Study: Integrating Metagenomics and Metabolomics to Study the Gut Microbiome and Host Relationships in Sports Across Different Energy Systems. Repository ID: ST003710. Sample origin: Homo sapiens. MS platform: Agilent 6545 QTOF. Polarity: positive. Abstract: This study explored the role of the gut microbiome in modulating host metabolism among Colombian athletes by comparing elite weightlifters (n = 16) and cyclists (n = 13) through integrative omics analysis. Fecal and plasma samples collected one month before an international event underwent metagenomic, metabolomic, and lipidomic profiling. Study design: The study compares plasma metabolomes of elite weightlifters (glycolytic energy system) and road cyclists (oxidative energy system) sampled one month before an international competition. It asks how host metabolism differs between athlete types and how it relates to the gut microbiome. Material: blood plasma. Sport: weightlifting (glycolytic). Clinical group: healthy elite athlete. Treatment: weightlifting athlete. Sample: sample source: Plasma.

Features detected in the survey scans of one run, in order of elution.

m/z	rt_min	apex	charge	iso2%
248.114	0.66	1.8e3	-	-
137.046	0.66	1.7e3	-	-
937.206	0.66	1.6e3	-	-
156.078	0.66	1.3e3	-	-
152.010	0.66	1.2e3	-	-
294.134	0.68	7.0e3	1	-
676.053	0.68	6.5e3	1	-
968.143	0.68	6.5e3	1	27
116.071	0.68	6.1e3	1	-
990.127	0.68	4.3e3	1	26
915.228	0.68	3.1e3	1	-
162.078	0.68	2.4e3	-	-
264.988	0.68	2.3e3	-	-
287.055	0.68	2.0e3	-	-
923.218	0.68	1.8e3	1	-
158.045	0.68	1.8e3	-	-
100.039	0.68	1.5e3	-	-
115.079	0.68	1.4e3	-	-
712.993	0.68	1.3e3	-	-
339.038	0.68	1.2e3	-	-
134.045	0.69	7.2e3	-	-
104.071	0.69	6.9e3	1	-
901.238	0.69	6.7e3	1	-
188.079	0.69	6.5e3	-	-
609.148	0.69	4.4e3	-	-
129.066	0.69	3.3e3	-	-
928.194	0.69	3.0e3	1	-
143.082	0.69	2.3e3	-	-
1005.083	0.69	1.6e3	1	-
383.967	0.69	1.3e3	-	-
269.045	0.69	1.3e3	-	-
161.088	0.71	8.3e3	1	-
88.039	0.71	6.1e3	-	-
189.087	0.71	3.7e3	-	-
607.161	0.71	3.0e3	1	-
872.185	0.71	2.2e3	1	-
662.060	0.71	2.1e3	-	-
171.022	0.71	1.9e3	-	-
636.105	0.71	1.8e3	-	-
231.056	0.71	1.8e3	-	-
760.034	0.71	1.3e3	-	-
203.103	0.72	1.9e3	-	-
289.061	0.72	1.9e3	-	-
229.998	0.72	1.6e3	-	-
271.050	0.72	1.3e3	-	-
136.931	0.72	1.3e3	-	-
247.122	0.74	8.0e3	-	-
983.102	0.74	3.5e3	1	47
349.017	0.74	3.3e3	-	-
97.076	0.74	2.5e3	-	-
146.045	0.74	2.3e3	-	-
99.092	0.74	1.7e3	-	-
158.962	0.74	1.4e3	-	-
351.014	0.74	1.4e3	-	-
98.984	0.76	7.3e3	-	-
235.093	0.76	6.7e3	-	-
300.024	0.76	1.5e3	-	-
243.006	0.77	5.0e3	1	-
692.019	0.77	3.8e3	-	-
350.017	0.77	1.6e3	-	-
111.092	0.77	1.5e3	-	-
342.016	0.77	1.4e3	-	-
115.979	0.77	1.3e3	-	-
224.128	0.79	6.8e3	1	-
133.032	0.79	6.5e3	-	-
114.997	0.79	6.2e3	-	-
133.008	0.79	6.0e3	-	-
145.049	0.79	4.6e3	-	-
142.086	0.79	4.4e3	-	-
111.008	0.79	3.0e3	-	-
262.129	0.79	2.9e3	-	-
691.014	0.79	2.4e3	-	-
130.086	0.79	2.3e3	-	-
70.065	0.79	1.8e3	-	-
344.014	0.79	1.8e3	-	-
105.013	0.79	1.7e3	-	-
284.081	0.79	1.6e3	-	-
72.081	0.79	1.3e3	-	-
463.089	0.79	1.3e3	-	-
241.155	0.81	4.5e3	1	-
142.993	0.81	2.4e3	-	-
258.030	0.81	1.3e3	-	-
121.065	0.82	8.5e3	-	-
118.065	0.82	7.3e3	-	-
109.065	0.82	6.4e3	-	-
107.049	0.82	6.0e3	-	-
527.083	0.82	5.3e3	1	-
103.055	0.82	5.0e3	-	-
137.060	0.82	3.9e3	-	-
117.057	0.82	3.3e3	-	-
108.081	0.82	2.9e3	-	-
819.173	0.82	2.7e3	-	-
91.055	0.82	2.6e3	-	-
105.045	0.82	2.0e3	-	-
261.058	0.82	1.9e3	-	-
174.077	0.82	1.5e3	-	-
135.068	0.82	1.5e3	-	-
121.077	0.82	1.4e3	-	-
104.058	0.82	1.3e3	-	-
112.100	0.84	4.5e3	-	-
174.008	0.84	1.9e3	-	-
693.023	0.86	1.5e3	-	-
136.039	0.89	6.0e3	-	-
154.050	0.89	3.6e3	-	-
108.044	0.89	3.0e3	-	-
276.144	0.91	6.3e3	-	-
110.060	0.91	1.9e3	-	-
90.903	0.91	1.7e3	-	-
257.114	0.91	1.4e3	-	-
348.019	0.92	1.6e3	-	-
477.104	0.94	5.6e3	1	-
86.097	0.94	1.6e3	-	-
769.193	0.94	1.2e3	-	-
448.150	0.94	1.2e3	-	-
113.107	0.96	1.4e3	-	-
302.038	0.97	1.7e3	-	-
345.022	0.97	1.3e3	-	-
114.972	0.97	1.3e3	-	-
349.021	0.97	1.2e3	-	-
85.029	0.99	1.4e3	-	-
647.021	1.01	1.6e3	-	-
262.165	1.02	2.8e3	1	-
130.065	1.02	1.8e3	-	-
663.065	1.02	1.2e3	-	-
166.072	1.05	3.4e3	-	-
170.914	1.07	2.7e3	-	-
147.023	1.07	1.2e3	-	-
157.006	1.09	2.2e3	-	-
316.102	1.10	1.2e3	-	-
116.972	1.12	1.7e3	-	-
161.078	1.12	1.5e3	-	-
294.154	1.15	1.8e3	-	-
132.088	1.17	6.8e3	-	-
151.062	1.17	4.0e3	-	-
110.035	1.17	1.5e3	-	-
87.925	1.20	1.3e3	-	-
137.046	1.20	1.2e3	-	-
315.129	1.25	2.2e3	-	-
276.144	1.25	1.2e3	-	-
118.943	1.25	1.2e3	-	-
247.127	1.27	1.5e3	-	-
367.150	1.30	1.4e3	-	-
136.076	1.32	3.7e3	-	-
240.102	1.32	1.4e3	-	-
169.097	1.32	1.2e3	-	-
192.065	1.32	1.2e3	-	-
120.044	1.34	2.3e3	-	-
209.092	1.34	1.2e3	-	-
146.060	1.35	4.4e3	1	-
132.098	1.35	2.5e3	-	-
154.061	1.35	1.9e3	-	-
118.065	1.37	7.7e3	-	-
112.051	1.37	5.2e3	-	-
79.054	1.37	2.6e3	-	-
149.060	1.37	1.6e3	-	-
118.098	1.37	1.4e3	-	-
131.049	1.38	8.0e3	-	-
102.046	1.38	6.5e3	-	-
121.095	1.38	6.1e3	-	-
121.105	1.38	5.5e3	-	-
105.070	1.38	5.0e3	-	-
121.065	1.38	4.2e3	-	-
511.089	1.38	2.7e3	1	-
104.069	1.38	2.4e3	-	-
104.077	1.38	1.9e3	-	-
117.058	1.38	1.3e3	-	-
130.065	1.38	1.2e3	-	-
302.038	1.40	1.4e3	-	-
72.946	1.43	2.3e3	-	-
99.959	1.45	1.5e3	-	-
311.124	1.52	1.2e3	-	-
55.935	1.53	3.3e3	-	-
165.055	1.53	1.4e3	-	-
353.266	1.53	1.4e3	-	-
156.975	1.53	1.2e3	-	-
67.999	1.58	1.3e3	-	-
130.966	1.60	1.2e3	-	-
87.924	1.62	1.4e3	-	-
121.072	1.62	1.4e3	-	-
222.113	1.63	1.7e3	-	-
77.941	1.63	1.5e3	-	-
90.903	1.65	1.6e3	-	-
102.091	1.65	1.4e3	-	-
290.160	1.67	2.6e3	1	-
128.951	1.67	1.3e3	-	-
88.932	1.68	7.7e3	-	-
138.066	1.68	3.8e3	-	-
71.929	1.70	4.4e3	-	-
71.940	1.70	3.1e3	-	-
163.061	1.70	1.6e3	-	-
56.942	1.70	1.3e3	-	-
79.014	1.71	1.2e3	-	-
252.072	1.73	1.3e3	-	-
113.964	1.75	3.4e3	-	-
384.115	1.75	2.0e3	-	-
180.088	1.76	4.3e3	-	-
60.987	1.78	7.8e3	-	-
79.006	1.80	1.4e3	-	-
98.952	1.83	1.2e3	-	-
173.081	1.85	1.7e3	-	-
